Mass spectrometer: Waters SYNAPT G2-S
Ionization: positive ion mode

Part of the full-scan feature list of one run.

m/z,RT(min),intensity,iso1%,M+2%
327.374,7.07,2.8e2,-,-
408.173,7.07,2.7e2,-,-
332.183,7.07,2.5e2,-,-
401.115,7.09,6.0e2,-,-
422.462,7.09,2.6e2,-,-
681.566,7.09,2.3e2,-,-
365.099,7.11,3.6e2,-,-
247.161,7.11,3.6e2,-,-
374.335,7.11,3.1e2,-,-
470.265,7.11,2.8e2,-,-
276.104,7.11,2.3e2,-,-
299.144,7.11,2.3e2,-,-
194.151,7.12,4.9e2,-,-
638.294,7.12,4.4e2,-,-
831.288,7.12,4.1e2,-,-
389.388,7.12,3.4e2,-,-
573.182,7.12,3.4e2,-,-
512.407,7.12,3.3e2,-,-
335.336,7.14,3.5e2,-,-
570.445,7.14,2.6e2,41,-
503.096,7.14,2.2e2,-,-
269.299,7.16,5.0e2,-,-
779.138,7.16,4.8e2,-,-
831.297,7.16,2.8e2,-,-
363.305,7.16,2.3e2,-,-
665.574,7.18,5.0e2,-,-
304.053,7.18,2.9e2,-,-
280.092,7.18,2.8e2,-,-
745.256,7.19,5.1e2,-,-
149.023,7.19,4.6e2,-,-
506.268,7.19,3.8e2,-,-
473.127,7.19,3.4e2,-,-
570.588,7.19,3.2e2,-,-
422.189,7.19,3.2e2,-,-
659.218,7.19,3.2e2,-,-
363.367,7.19,3.1e2,-,-
781.128,7.19,2.7e2,-,-
368.421,7.19,2.6e2,-,-
190.143,7.19,2.3e2,-,-
419.114,7.19,2.3e2,-,-
376.096,7.21,3.9e2,-,-
403.093,7.21,2.6e2,-,-
305.038,7.21,2.3e2,-,-
800.230,7.23,4.6e2,-,-
402.403,7.23,4.0e2,-,-
377.088,7.23,2.6e2,-,-
837.219,7.24,4.1e2,-,-
376.352,7.24,3.9e2,-,-
365.101,7.24,2.9e2,-,-
258.274,7.26,3.3e2,-,-
186.070,7.26,3.1e2,-,-
330.093,7.26,3.1e2,-,-
308.213,7.26,3.0e2,-,-
173.077,7.26,3.0e2,-,-
503.102,7.26,2.3e2,-,-
230.137,7.29,3.4e2,-,-
573.185,7.29,2.8e2,-,-
666.574,7.29,2.8e2,-,-
281.047,7.31,5.1e2,-,-
327.378,7.31,2.6e2,-,-
360.118,7.31,2.3e2,-,-
688.182,7.34,4.7e2,-,-
764.627,7.36,2.8e2,-,-
363.364,7.36,2.2e2,-,-
316.085,7.39,2.7e2,-,-
261.129,7.39,2.2e2,-,-
226.177,7.41,4.9e2,-,-
224.092,7.41,2.6e2,-,-
615.396,7.44,2.6e2,-,-
763.208,7.46,5.0e2,-,-
415.033,7.48,2.8e2,-,-
614.173,7.48,2.4e2,-,-
388.393,7.51,3.0e2,-,-
302.095,7.51,2.8e2,-,-
556.431,7.51,2.2e2,-,-
551.621,7.53,4.4e2,-,-
613.175,7.53,4.3e2,-,-
600.459,7.53,3.2e2,-,-
127.072,7.53,3.1e2,-,-
762.212,7.56,5.8e2,-,-
217.102,7.56,3.9e2,-,-
764.628,7.56,3.8e2,-,-
283.165,7.56,2.6e2,-,-
522.588,7.56,2.3e2,-,-
267.130,7.56,2.2e2,-,-
665.570,7.58,5.5e2,-,-
659.218,7.58,4.3e2,-,-
253.143,7.58,3.3e2,-,-
312.357,7.58,2.9e2,-,-
346.125,7.58,2.6e2,-,-
138.053,7.58,2.6e2,-,-
332.300,7.58,2.5e2,-,-
432.170,7.58,2.3e2,-,-
802.237,7.58,2.2e2,-,-
424.195,7.59,3.6e2,-,-
268.098,7.59,3.2e2,-,-
228.101,7.59,2.3e2,-,-
287.088,7.61,4.3e2,-,-
377.089,7.61,3.7e2,-,-
415.029,7.61,3.7e2,-,-
681.566,7.61,2.6e2,-,-
389.391,7.63,3.1e2,-,-
360.120,7.63,2.9e2,-,-
429.081,7.63,2.8e2,-,-
387.092,7.63,2.6e2,-,-
286.067,7.63,2.4e2,-,-
573.188,7.64,5.0e2,-,-
305.041,7.64,3.0e2,-,-
502.489,7.64,2.5e2,-,-
279.086,7.66,5.8e2,-,-
194.151,7.66,4.2e2,-,-
528.505,7.66,4.1e2,43,-
536.161,7.66,3.9e2,-,-
537.158,7.66,3.0e2,-,-
429.235,7.66,2.8e2,-,-
344.109,7.66,2.8e2,-,-
180.100,7.66,2.8e2,-,-
482.396,7.66,2.6e2,-,-
373.137,7.66,2.5e2,-,-
488.499,7.66,2.4e2,-,-
225.141,7.66,2.2e2,-,-
149.025,7.68,4.2e2,-,-
415.144,7.68,2.8e2,-,-
449.195,7.68,2.6e2,-,-
354.278,7.68,2.5e2,-,-
334.127,7.68,2.4e2,-,-
306.302,7.70,4.5e2,-,-
792.653,7.70,3.8e2,-,-
366.404,7.70,3.7e2,-,-
300.111,7.70,3.1e2,-,-
689.184,7.70,2.9e2,-,-
334.132,7.70,2.3e2,-,-
282.047,7.70,2.2e2,-,-
280.092,7.70,2.2e2,-,-
170.127,7.71,4.5e2,-,-
470.264,7.71,4.5e2,-,-
295.126,7.71,3.8e2,-,-
331.053,7.71,3.8e2,-,-
253.116,7.71,3.5e2,-,-
801.233,7.71,3.0e2,-,-
324.141,7.71,2.4e2,-,-
278.098,7.71,2.4e2,-,-
304.056,7.73,4.4e2,-,-
815.319,7.73,3.9e2,-,-
557.214,7.73,3.7e2,-,-
360.083,7.73,3.1e2,-,-
324.144,7.73,3.1e2,-,-
190.141,7.73,2.7e2,-,-
472.445,7.73,2.5e2,-,-
311.164,7.73,2.5e2,-,-
419.118,7.73,2.3e2,-,-
236.146,7.75,5.6e2,-,-
132.100,7.75,3.7e2,-,-
136.059,7.75,3.6e2,-,-
345.148,7.75,3.6e2,-,-
324.178,7.75,3.2e2,-,-
418.236,7.75,2.7e2,-,-
240.228,7.75,2.6e2,-,-
213.072,7.75,2.2e2,-,-
643.244,7.76,4.9e2,-,-
376.097,7.76,4.3e2,-,-
194.076,7.76,3.8e2,-,-
360.123,7.76,3.7e2,-,-
831.293,7.76,3.5e2,-,-
346.305,7.76,3.5e2,-,-
506.269,7.76,3.3e2,-,-
328.352,7.76,2.8e2,-,-
346.068,7.76,2.7e2,-,-
227.107,7.76,2.3e2,-,-
338.157,7.76,2.3e2,-,-
659.209,7.76,2.2e2,-,-
487.150,7.78,5.1e2,-,-
310.126,7.78,3.9e2,-,-
330.094,7.78,3.9e2,-,-
376.093,7.78,3.8e2,-,-
333.055,7.78,2.5e2,-,-
181.168,7.78,2.4e2,-,-
447.131,7.78,2.3e2,-,-
286.304,7.78,2.3e2,-,-
289.086,7.78,2.2e2,-,-
745.255,7.80,5.5e2,-,-
779.142,7.80,4.7e2,-,-
352.207,7.80,4.4e2,-,-
118.085,7.80,4.2e2,-,-
573.180,7.80,3.7e2,-,-
196.876,7.80,2.4e2,-,-
724.334,7.86,2.3e2,-,-
550.626,7.88,2.7e2,-,-
530.520,7.90,4.1e2,-,-
552.254,7.90,3.1e2,-,-
176.873,7.91,2.2e2,-,-
247.164,7.93,2.5e2,-,-
831.285,7.96,2.6e2,-,-
488.502,7.96,2.5e2,-,-
688.197,7.98,3.2e2,-,-
269.302,7.98,3.2e2,-,-
614.472,7.98,2.9e2,-,-
341.011,8.00,4.4e2,-,-
763.203,8.02,3.8e2,-,-
171.148,8.02,3.0e2,-,-
